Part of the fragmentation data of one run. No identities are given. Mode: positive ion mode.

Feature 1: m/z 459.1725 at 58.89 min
m/z:
299.9840, 226.0200, 238.9931, 148.9560, 167.0740, 221.0650, 224.8030, 240.1120, 225.1080, 222.0590, 298.9080, 90.9550, 295.1671, 168.0920, 73.0150, 226.9300, 369.9850, 241.9500, 149.9871, 370.4071, 296.1900, 281.0930, 299.2531, 95.0971, 336.0481, 312.8300, 282.3230, 415.7480
norm. int.:
100, 79, 79, 63, 52, 49, 47, 43, 39, 38, 29, 19, 18, 18, 17, 16, 14, 13, 11, 9, 9, 8, 8, 7, 7, 7, 7, 6

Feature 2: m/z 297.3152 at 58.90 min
m/z:
226.9840, 225.0600, 91.0190, 72.9820, 54.9190, 57.0101, 282.9711, 229.0031, 70.9611, 69.0490, 225.9560, 74.9640, 81.0451, 280.9660, 83.0070, 93.0000, 111.1071, 125.1231, 85.0061, 226.2780, 228.1321, 121.0890, 279.2950, 139.0270
norm. int.:
100, 31, 28, 24, 22, 19, 15, 13, 12, 10, 9, 9, 8, 8, 8, 7, 6, 5, 5, 5, 4, 3, 3, 3

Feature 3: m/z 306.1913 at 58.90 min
m/z:
99.0380, 113.1390, 73.0200, 68.8990, 164.1411, 107.1460, 240.2250, 218.1990, 71.0961, 88.0980, 54.9150, 162.0131, 181.2250, 288.1190, 201.0391, 89.0950, 125.1490, 111.9531, 59.9440, 82.9791, 111.0140, 172.0840, 155.1561, 69.9830, 179.0020, 230.1641, 258.1760, 259.1750
norm. int.:
100, 19, 17, 12, 11, 10, 9, 8, 8, 8, 8, 7, 7, 7, 6, 6, 6, 6, 6, 5, 5, 4, 4, 4, 4, 4, 4, 3

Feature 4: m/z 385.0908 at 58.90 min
m/z:
227.0490, 225.0970, 166.9140, 301.0700, 223.0630, 148.9861, 226.0341, 240.8990, 239.0750, 91.0520, 221.0851, 73.0270, 241.2200, 299.0771, 240.1831, 151.0621, 297.2120, 300.0760, 150.0900, 75.0900, 282.9041, 229.0560, 245.9691, 161.8690, 73.9640, 296.8750, 297.9930, 168.8100
norm. int.:
100, 67, 32, 30, 28, 27, 26, 26, 24, 20, 19, 16, 15, 15, 12, 11, 10, 9, 9, 8, 8, 7, 7, 7, 7, 7, 6, 5

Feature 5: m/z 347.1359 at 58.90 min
m/z:
224.0930, 108.1110, 109.0510, 329.4090, 99.0420, 223.1501, 106.8991, 287.2260, 188.1131, 111.1350, 222.0291, 69.0891, 218.9271, 129.1310, 84.0911, 210.9380, 166.8520, 278.8720, 329.0820, 232.9880, 57.0080, 91.0110, 59.9560, 82.9741, 106.0871, 304.9450, 121.1540, 165.1320
norm. int.:
100, 93, 90, 87, 69, 64, 59, 59, 58, 54, 52, 51, 49, 44, 43, 40, 40, 39, 38, 37, 36, 35, 33, 31, 30, 30, 30, 29

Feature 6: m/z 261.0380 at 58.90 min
m/z:
216.0230, 149.0130, 160.0301, 44.9400, 243.0700, 120.9750, 219.2040, 112.9480, 57.0380, 95.0921, 201.1930, 105.0021, 137.0710, 172.8100, 71.0630, 91.0341, 200.8690, 187.0481, 170.0440, 119.0610, 205.1211, 218.8910, 112.0181, 193.8460, 151.1511, 123.0720, 97.1251, 157.8410
norm. int.:
100, 92, 90, 68, 64, 61, 47, 46, 45, 42, 40, 39, 39, 36, 34, 34, 30, 30, 30, 29, 29, 27, 26, 24, 23, 23, 22, 21

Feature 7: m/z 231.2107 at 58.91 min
m/z:
185.0781, 174.9070, 213.0140, 121.0290, 156.9221, 203.0350, 161.0061, 173.0061, 81.0851, 106.9761, 137.0200, 189.1620, 147.0270, 135.0010, 54.9260, 97.0731, 102.9170, 158.8980, 95.0030, 57.0121, 220.8710, 195.9310, 117.0021, 99.1130, 149.0150, 131.0761, 143.0070, 59.0170
norm. int.:
100, 98, 93, 85, 78, 75, 70, 67, 66, 58, 54, 54, 53, 51, 49, 47, 45, 44, 42, 42, 41, 39, 39, 38, 37, 36, 36, 35

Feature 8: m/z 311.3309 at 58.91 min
m/z:
239.0150, 221.0981, 225.0680, 73.0201, 91.0350, 227.0730, 56.9620, 71.0041, 69.0141, 55.0081
norm. int.:
100, 78, 48, 17, 16, 7, 6, 4, 3, 3

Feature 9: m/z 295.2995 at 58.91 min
m/z:
225.0320, 91.0201, 72.9781, 226.9530
norm. int.:
100, 23, 21, 16

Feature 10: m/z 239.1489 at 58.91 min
m/z:
222.0261, 73.0470, 90.9410, 74.0020, 86.0541, 211.9390, 158.0380, 121.9231, 98.1080, 56.9090, 99.0671, 174.1300, 109.0930, 177.1760, 162.7961, 104.8680, 181.1060, 102.9220, 106.0900, 129.9820, 205.1860, 179.9380, 184.0770, 97.0161, 154.0690, 194.9530, 155.8851, 123.0711
norm. int.:
100, 27, 24, 17, 17, 14, 12, 12, 11, 11, 11, 11, 10, 9, 8, 8, 8, 8, 7, 7, 7, 7, 7, 7, 7, 7, 6, 6

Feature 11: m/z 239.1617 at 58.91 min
m/z:
221.1420, 91.0390, 104.9820, 72.9621, 89.0450, 56.9180, 81.0780, 133.1341, 148.9670, 95.1310, 123.0360, 163.0851, 71.0640, 69.0551, 85.0161, 182.8771, 145.0881, 59.0181, 157.0530, 179.0071, 197.0000, 67.0510, 118.9401, 121.0220, 109.1021, 165.0211, 222.0500, 174.8410
norm. int.:
100, 73, 37, 37, 25, 18, 15, 14, 13, 13, 13, 12, 11, 8, 8, 7, 7, 7, 6, 6, 6, 6, 6, 5, 5, 5, 4, 4

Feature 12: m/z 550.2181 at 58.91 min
m/z:
240.0470, 241.0121, 242.0220, 221.1330, 222.1740, 239.0240, 372.0570, 223.1060, 371.1530, 226.0040, 227.0830, 149.0350, 296.1671, 223.9230, 298.1391, 356.1000, 302.1220, 166.9050, 297.0810, 225.1500, 295.0211, 299.8971, 301.1570, 149.8941, 370.0520, 228.0920, 72.9910, 314.1540
norm. int.:
100, 94, 85, 80, 75, 62, 60, 59, 48, 45, 43, 42, 38, 35, 34, 33, 32, 31, 29, 28, 27, 27, 23, 19, 19, 18, 18, 14

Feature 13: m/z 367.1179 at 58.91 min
m/z:
244.0180, 225.9901, 57.0720, 84.9551, 122.9790, 297.1190, 330.8450, 245.0991, 248.7721, 349.3120, 232.8980, 222.9320, 101.9350, 191.0061, 199.8150, 148.8800
norm. int.:
100, 31, 10, 10, 8, 5, 5, 5, 4, 4, 4, 4, 4, 3, 3, 3

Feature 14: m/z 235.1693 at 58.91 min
m/z:
59.0111, 219.0840, 95.0400, 109.0780, 56.9770, 121.1220, 161.0040, 69.0831, 97.0410, 105.0630, 83.0771, 137.1591, 179.1210, 145.0640, 119.0600, 191.0680, 123.0701, 219.9780, 110.9030, 159.0470, 181.0430, 173.1340, 133.0910, 194.8611, 176.9650, 211.2040, 149.1890, 79.0151
norm. int.:
100, 72, 69, 54, 45, 41, 39, 37, 35, 35, 35, 32, 30, 29, 28, 27, 26, 25, 24, 24, 24, 23, 22, 20, 20, 19, 18, 18

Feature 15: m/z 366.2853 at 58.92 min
m/z:
57.0080, 157.1920, 114.9830, 222.1041, 59.0011, 334.7830, 240.0490, 87.9090, 234.0110, 224.2010, 217.8221, 235.0420, 156.8810, 151.0990, 348.2570, 191.8160, 214.7680, 117.0640, 254.2520, 264.2150, 220.0670, 165.1800, 123.9481, 107.0840, 324.0270, 303.2120, 255.8630, 330.1620
norm. int.:
100, 30, 25, 23, 22, 18, 18, 17, 17, 16, 14, 12, 12, 12, 12, 12, 11, 11, 11, 11, 11, 10, 10, 9, 9, 9, 9, 8

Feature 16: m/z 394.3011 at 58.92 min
m/z:
267.1660, 120.1351, 252.9730, 190.7941, 376.0460, 136.8510, 186.1460, 252.2321, 167.0991, 290.2410, 359.1240, 304.7340, 129.1720, 317.2130, 136.0560, 354.9410, 124.1580, 243.9080, 333.9790, 316.3560, 122.9460, 301.0040, 247.1300, 362.2500, 142.1870, 271.8160, 335.2640, 216.9960
norm. int.:
100, 74, 65, 62, 61, 61, 48, 40, 36, 34, 33, 33, 32, 31, 31, 30, 30, 29, 28, 27, 26, 26, 26, 24, 23, 23, 23, 22

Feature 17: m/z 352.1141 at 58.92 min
m/z:
99.0400, 100.9440, 282.0681, 54.9460, 56.9380, 229.2120, 279.8730, 102.0211
norm. int.:
100, 12, 8, 8, 6, 5, 4, 3

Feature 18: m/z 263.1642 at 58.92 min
m/z:
163.0651, 161.0240, 145.1911, 121.0380, 218.8651, 203.1751, 68.9721, 135.0550, 133.0561, 94.9550, 162.0880, 245.1301, 246.8660, 109.0160, 164.9201, 174.8820, 205.1541, 113.0670, 207.8690, 233.0060, 101.0600, 201.9941, 183.0700, 199.2011, 54.9450, 64.8980, 89.1220, 114.0390
norm. int.:
100, 77, 72, 55, 50, 49, 41, 41, 38, 36, 35, 35, 35, 33, 33, 32, 30, 30, 28, 28, 27, 26, 25, 25, 23, 23, 22, 22

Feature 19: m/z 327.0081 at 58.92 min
m/z:
238.9430, 221.0491, 225.0401, 98.9770, 72.9251, 91.0760, 238.0160, 226.9770, 111.1001
norm. int.:
100, 68, 36, 16, 7, 7, 6, 4, 3

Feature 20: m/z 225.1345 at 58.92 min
m/z:
54.9271, 105.1080, 79.0090, 147.0201, 56.9210, 109.0710, 208.9931, 94.9960, 68.9020, 197.0880, 97.0250, 123.0751, 207.0961, 85.0650
norm. int.:
100, 70, 15, 10, 7, 6, 6, 6, 6, 5, 4, 4, 4, 3

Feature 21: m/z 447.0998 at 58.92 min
m/z:
149.0170, 361.0050, 166.9970, 359.0781, 71.0310, 85.0780, 342.9391, 91.0260, 72.9730, 56.9911, 326.8990, 222.9780, 151.0661, 225.0040, 360.1900, 359.8300, 341.0350, 169.0280, 99.9330, 401.2101, 429.2840, 93.0840, 345.0390, 223.9541, 343.2760, 240.9600, 430.9460, 325.0511
norm. int.:
100, 77, 28, 24, 22, 21, 20, 20, 19, 13, 9, 9, 8, 7, 7, 7, 6, 6, 5, 5, 5, 5, 5, 4, 4, 4, 3, 3

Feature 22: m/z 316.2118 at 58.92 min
m/z:
56.9360, 139.1220, 71.0170, 102.0490, 91.0271, 92.0321, 148.9640, 150.0130, 176.1150, 122.9800, 259.9501, 81.0080, 227.0941, 257.1461, 121.0231, 150.8630, 164.9921, 288.2810, 154.0281, 122.0661, 204.2140, 228.2000, 99.1020, 139.8961, 210.9221, 216.2641, 280.9510, 109.0781
norm. int.:
100, 76, 51, 50, 50, 49, 48, 48, 43, 42, 41, 39, 34, 34, 33, 32, 30, 29, 28, 27, 27, 27, 26, 25, 25, 25, 23, 23

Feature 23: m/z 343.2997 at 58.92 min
m/z:
163.0110, 104.9621, 73.0721, 91.0170, 220.0610, 202.1190, 98.9870, 57.0250, 326.8920, 68.9740, 83.0000, 250.8480, 100.9811, 160.9931, 100.1121, 315.0240, 283.0540, 157.0310, 71.0770, 135.1390, 201.8090, 177.1241, 74.8890, 92.9210, 143.0771, 159.1550, 283.8720, 244.9990
norm. int.:
100, 65, 47, 35, 30, 23, 18, 15, 14, 12, 12, 10, 10, 9, 8, 8, 8, 8, 8, 7, 7, 7, 7, 6, 6, 6, 6, 6

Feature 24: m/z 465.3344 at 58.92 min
m/z:
362.0351, 433.0830, 362.9790, 90.9901, 291.1130, 334.0150, 294.1790, 422.2121, 385.1080, 448.3310, 226.9210, 449.1120, 135.0860, 296.3711, 287.9800, 329.0800, 109.9621, 348.9731, 360.7110, 179.0550, 168.0750, 429.8690, 225.0430, 420.0851, 118.1400, 344.8640, 361.0890, 83.0221
norm. int.:
100, 92, 77, 51, 33, 33, 28, 27, 25, 25, 24, 22, 21, 21, 20, 20, 19, 18, 17, 16, 16, 16, 16, 15, 14, 14, 14, 13

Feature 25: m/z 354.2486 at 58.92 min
m/z:
86.9240, 58.9661, 225.2330, 56.9520, 72.9210, 103.0650, 88.0000, 142.1370, 121.0240, 102.1151, 99.0420, 101.0790, 85.0700, 170.9021, 213.0961, 84.1000, 100.0400, 325.9550, 291.0861, 210.8530, 111.9771, 162.0181, 133.0080, 104.9290, 202.1270, 324.1260, 108.9820, 58.0150
norm. int.:
100, 90, 39, 36, 33, 31, 30, 26, 20, 17, 17, 16, 16, 16, 14, 14, 13, 12, 12, 12, 11, 11, 11, 11, 10, 10, 10, 10

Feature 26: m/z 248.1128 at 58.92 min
m/z:
224.9700, 161.9381, 163.9640, 68.9891, 80.8860, 135.1111, 219.9350, 99.1201, 237.9910, 101.1280, 229.9920, 116.9170, 188.1010, 129.1510, 177.9010, 126.0110, 190.1310, 87.0051, 67.0450, 95.0320, 113.0301, 203.0770, 145.0670, 103.0340, 118.9160, 206.0941, 136.0381, 110.0781
norm. int.:
100, 37, 32, 30, 28, 27, 27, 26, 25, 25, 24, 22, 22, 20, 20, 19, 19, 19, 19, 18, 18, 18, 17, 16, 16, 16, 16, 15

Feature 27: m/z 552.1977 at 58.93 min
m/z:
239.0721, 221.1510, 241.0670, 223.0280, 371.1150, 295.1120, 227.0510, 240.1740, 225.0401, 297.0900, 167.0181, 301.1910, 222.0690, 299.0230, 300.8841, 226.0610, 149.1021, 369.0450, 300.0270, 296.2161, 73.0861, 370.1690, 150.9500, 91.0221, 355.1300, 168.8240, 281.0121, 313.1110
norm. int.:
100, 71, 64, 50, 50, 43, 41, 39, 38, 37, 30, 27, 26, 24, 21, 17, 17, 15, 14, 14, 13, 12, 12, 11, 10, 9, 8, 7

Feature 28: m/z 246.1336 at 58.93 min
m/z:
115.0250, 69.1020, 161.9390, 217.8810, 111.0820, 113.8490, 134.0150, 141.0641, 159.9001, 54.9251, 218.2300, 82.9870, 150.9841, 164.0640, 71.0630, 203.9981, 236.0540, 100.9730, 129.0921, 95.1051, 112.0300, 215.9190, 169.0851, 57.9290, 84.0160, 104.9291, 99.0211, 86.9421
norm. int.:
100, 60, 58, 20, 17, 17, 15, 14, 14, 14, 13, 13, 12, 11, 9, 9, 8, 8, 8, 7, 7, 6, 6, 6, 6, 6, 6, 6

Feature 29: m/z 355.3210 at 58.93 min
m/z:
285.0001, 72.9400, 91.1251, 268.9701, 85.0361, 267.1281
norm. int.:
100, 74, 70, 14, 4, 3

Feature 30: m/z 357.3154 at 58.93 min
m/z:
287.0730, 91.0820, 73.0370, 285.0270, 99.0500, 75.0110, 93.0470, 269.0681, 73.9771, 56.9551, 191.0830, 311.0310, 101.0751, 287.8950, 250.1281, 339.3310, 163.1600, 114.9970, 213.1680, 236.9720, 179.0700, 271.2430, 132.9581, 339.0170, 161.2100, 70.9900, 72.0091, 286.1880
norm. int.:
100, 81, 61, 23, 22, 16, 16, 16, 15, 12, 11, 11, 11, 10, 10, 9, 9, 9, 8, 8, 8, 8, 8, 7, 7, 7, 7, 7

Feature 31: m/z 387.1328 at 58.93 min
m/z:
227.0760, 225.0580, 223.0870, 221.0091, 239.0600, 301.0060, 241.0060, 226.0730, 149.0480, 167.0220, 72.9520, 245.9690, 297.2870, 91.0101, 169.0571, 150.9211, 228.9571, 298.9141, 150.0020, 298.0691, 264.0360, 171.9221, 222.0400, 228.0060, 300.1671, 99.0280, 218.8600, 161.9721
norm. int.:
100, 52, 39, 33, 33, 27, 26, 25, 24, 23, 21, 20, 17, 16, 15, 15, 15, 13, 13, 10, 9, 9, 9, 8, 8, 8, 7, 7

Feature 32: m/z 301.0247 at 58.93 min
m/z:
241.9860, 255.0410, 173.2071, 113.0660, 259.8900, 215.0210, 99.1081, 211.0931, 216.0150, 55.0191, 199.0190, 126.0511, 218.8070, 185.0931, 283.3461, 70.9950, 212.8510, 57.0660, 158.1231, 282.8550, 247.1170, 157.0450, 83.0221, 226.8650, 183.1841, 204.1780, 133.1110, 188.9840
norm. int.:
100, 48, 33, 31, 31, 28, 26, 25, 21, 21, 19, 17, 16, 14, 14, 14, 14, 13, 11, 10, 9, 9, 8, 8, 8, 8, 8, 7

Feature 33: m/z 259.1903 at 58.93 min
m/z:
113.0480, 54.9560, 111.0620, 160.0651, 218.1001, 197.1170, 156.9980, 146.8091, 165.1240, 121.0980, 214.2190, 164.1021, 214.8120, 98.9040, 207.1490, 242.1520, 157.9871, 99.9770, 83.0970, 201.8891, 123.0500, 183.1420, 243.0921, 169.0431, 155.1491, 188.1490, 81.0760, 109.0600
norm. int.:
100, 36, 17, 13, 12, 9, 7, 7, 7, 6, 6, 6, 5, 5, 5, 5, 5, 5, 4, 4, 4, 4, 4, 4, 4, 4, 4, 4

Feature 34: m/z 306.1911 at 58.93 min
m/z:
121.0571, 212.9910, 57.0261, 98.9770, 82.9990, 162.8840, 90.9700, 271.1011, 101.0040, 95.1260, 123.1310, 243.1960, 85.0050, 215.1460, 144.9381, 109.0870, 148.8780, 87.0480, 157.1550, 251.2690, 54.9520, 147.0010, 81.1040, 93.0510, 125.0440, 201.1661, 197.0560, 127.1450
norm. int.:
100, 45, 18, 15, 14, 14, 13, 13, 12, 11, 10, 9, 8, 8, 8, 8, 7, 7, 6, 6, 6, 6, 6, 5, 5, 5, 5, 5

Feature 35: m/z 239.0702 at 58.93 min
m/z:
221.1501, 91.0181, 89.0110, 72.9051, 105.1301, 57.0040, 95.1130, 123.0930, 58.9310, 109.0890, 85.0750, 97.1100, 82.9981, 119.0361, 133.1060, 211.2100, 163.1110, 81.0480, 178.9500, 161.0471, 203.1810, 121.1421, 67.0780, 113.0351, 137.1170, 165.0370, 143.0751, 54.9800
norm. int.:
100, 92, 47, 47, 39, 29, 25, 22, 18, 17, 16, 13, 11, 10, 10, 9, 9, 8, 8, 7, 7, 6, 6, 6, 6, 6, 6, 5

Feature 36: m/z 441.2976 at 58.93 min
m/z:
98.9911, 352.1140, 180.9740, 205.8120
norm. int.:
100, 35, 6, 3

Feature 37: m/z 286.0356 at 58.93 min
m/z:
219.0060, 162.8610, 144.9330, 160.9120, 56.9260, 216.9470, 270.0420, 69.0981, 99.1031, 244.9500, 125.0100, 226.1891, 71.0400, 153.1571, 234.8210, 245.3000, 96.9690, 86.0170, 228.0791, 83.0050, 178.8750, 137.0680, 269.1820, 233.2141, 250.2040, 268.1250, 250.9460, 262.9980
norm. int.:
100, 83, 65, 55, 54, 43, 31, 27, 23, 23, 22, 21, 17, 17, 16, 15, 14, 14, 14, 13, 12, 12, 11, 11, 10, 10, 10, 9

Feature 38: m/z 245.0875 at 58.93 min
m/z:
162.8810, 144.9621, 216.9631, 83.1150, 99.0900, 204.0480, 54.9910, 219.1550, 222.1371, 221.8321, 84.0281, 235.0100, 188.9590, 214.9420, 161.1450, 178.8810, 56.0740, 227.1050, 159.1340, 171.0351, 119.0891, 181.0560, 133.0251, 123.1351, 107.0811, 187.0590, 199.1620, 147.0300
norm. int.:
100, 82, 62, 44, 43, 41, 41, 29, 28, 20, 19, 17, 17, 16, 15, 14, 12, 12, 12, 12, 11, 10, 10, 10, 9, 9, 9, 8

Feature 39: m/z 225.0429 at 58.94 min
m/z:
54.9450, 83.0500, 72.9921, 209.1590, 121.0841
norm. int.:
100, 57, 22, 5, 4

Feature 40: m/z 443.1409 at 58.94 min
m/z:
203.1310, 185.1080, 139.1680, 71.0240, 56.9400, 239.0700
norm. int.:
100, 23, 14, 13, 6, 3

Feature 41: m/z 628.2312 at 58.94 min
m/z:
239.1610, 241.0441, 227.0311, 222.9681, 295.9680, 354.9800, 297.0400, 224.9821, 240.1780, 242.0840, 299.0921, 300.9990, 148.9821, 357.2870, 228.0701, 371.1940, 221.7871, 229.1020, 373.0730, 222.2420, 314.1820, 313.0340, 169.0720, 221.1810, 300.2161, 440.6730, 226.0560, 490.5400
norm. int.:
100, 77, 72, 68, 52, 50, 45, 44, 44, 43, 39, 38, 33, 30, 30, 26, 25, 25, 18, 17, 17, 16, 15, 15, 14, 14, 14, 14

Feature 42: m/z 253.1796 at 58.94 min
m/z:
95.0571, 56.9440, 198.1451, 236.1711, 98.9970, 209.8890, 93.0870, 81.0460, 217.9941, 69.0630, 142.0811, 161.1920, 124.0520, 197.0600, 140.8671, 54.9180, 158.8630, 161.9591, 121.0730, 194.9920, 172.0041, 91.1191, 230.1861, 112.0021, 212.1990, 58.0361, 179.9300, 105.1160
norm. int.:
100, 75, 64, 45, 42, 38, 37, 36, 36, 34, 30, 29, 26, 25, 24, 23, 21, 21, 20, 19, 19, 19, 18, 15, 15, 15, 14, 14

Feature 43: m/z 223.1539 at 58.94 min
m/z:
149.0110, 73.0370, 91.0450, 93.0620, 209.0190, 75.0871, 177.1520, 121.1020, 205.1800
norm. int.:
100, 21, 20, 11, 9, 9, 5, 4, 3

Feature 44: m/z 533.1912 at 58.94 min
m/z:
239.1470, 148.9610, 221.1161, 298.8740, 239.9971, 225.0080, 166.9781, 296.1680, 221.8940, 222.2330, 300.1550, 393.2960, 226.0020, 226.8340, 369.8690, 149.9790, 167.9240, 90.8600, 286.1420, 228.1001, 449.7090, 222.7850, 72.8801, 370.2310, 342.8000, 412.4880, 210.1660, 356.0270
norm. int.:
100, 77, 66, 56, 52, 51, 35, 34, 33, 30, 28, 26, 21, 20, 18, 16, 13, 11, 11, 11, 11, 10, 10, 10, 9, 8, 8, 7

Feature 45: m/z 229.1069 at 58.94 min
m/z:
100.0971, 108.0701, 68.9741, 114.0800, 115.0231, 54.9831, 88.0161, 151.0030, 95.0720
norm. int.:
100, 23, 15, 11, 11, 8, 6, 4, 3

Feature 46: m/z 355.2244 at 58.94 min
m/z:
91.0110, 285.0660, 73.0660, 303.0410, 268.9351, 93.0370, 269.2830, 71.0010
norm. int.:
100, 73, 34, 29, 14, 6, 5, 4

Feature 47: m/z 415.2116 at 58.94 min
m/z:
344.8700, 119.0990, 91.0831, 73.0140, 219.8960, 397.1421, 301.0381, 358.8470, 121.0551, 274.2810, 397.6761, 141.9690, 129.1041, 269.2840, 233.0000, 258.1630, 228.8330, 302.0291, 383.3190, 207.1561, 213.0051, 384.2390
norm. int.:
100, 57, 34, 28, 16, 10, 9, 6, 6, 6, 6, 5, 5, 5, 4, 4, 4, 4, 4, 4, 3, 3

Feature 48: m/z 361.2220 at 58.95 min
m/z:
128.8750, 185.0331, 57.0760, 125.0911, 83.0850, 269.1721, 163.8780, 163.0170, 132.9660, 231.1521, 201.0800, 203.1770, 97.0901, 343.0870, 262.2580, 174.0820, 100.9261, 94.9321, 277.3330, 255.0940, 289.1140, 142.0120, 285.1840, 325.1851, 146.9050, 301.1941, 68.9781, 218.9540
norm. int.:
100, 80, 45, 37, 31, 27, 26, 25, 25, 25, 25, 25, 21, 20, 20, 18, 17, 15, 15, 14, 14, 14, 14, 14, 14, 13, 13, 12

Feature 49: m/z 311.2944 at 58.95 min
m/z:
238.9890, 221.0540, 225.0030, 73.0031, 90.9751, 57.0340, 226.8761
norm. int.:
100, 78, 44, 22, 18, 5, 5

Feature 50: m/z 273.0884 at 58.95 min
m/z:
255.1360, 218.8480, 56.9660, 109.1130, 227.2201, 146.9780, 214.8971, 158.9261, 68.9810, 81.0590, 145.0650, 175.0371, 163.0420, 203.0960, 58.9811, 111.1050, 213.0620, 142.0680, 132.9651, 97.0050, 104.9830, 95.0720, 82.9661, 86.0240, 164.9670, 98.9410, 85.0240, 71.0650
norm. int.:
100, 52, 46, 40, 36, 26, 25, 24, 23, 22, 22, 21, 20, 20, 20, 20, 20, 20, 18, 17, 17, 17, 16, 16, 16, 15, 14, 13

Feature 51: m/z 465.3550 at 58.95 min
m/z:
361.9641, 360.7050, 432.0081, 448.0940, 347.1631, 167.0771, 344.2600, 73.0510, 170.9010, 362.3630, 343.8550, 359.7000, 361.1861, 225.0690, 82.9960, 421.1631, 75.0540, 234.0641, 91.0480, 74.0120, 227.0590, 214.0830, 301.0630, 277.8000, 354.1070, 403.0760, 387.0990, 80.0140
norm. int.:
100, 52, 43, 22, 19, 16, 15, 13, 12, 12, 11, 10, 10, 10, 9, 8, 7, 7, 6, 6, 6, 6, 6, 6, 6, 6, 6, 6

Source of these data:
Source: Homo sapiens
MS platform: Orbitrap Eclipse
Material: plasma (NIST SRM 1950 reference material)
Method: MS/MS in quadrupole linear ion trap
Title: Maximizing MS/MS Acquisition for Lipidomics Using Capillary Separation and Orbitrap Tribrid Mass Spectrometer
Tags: lipidomics, nanoLC, tribrid instrument
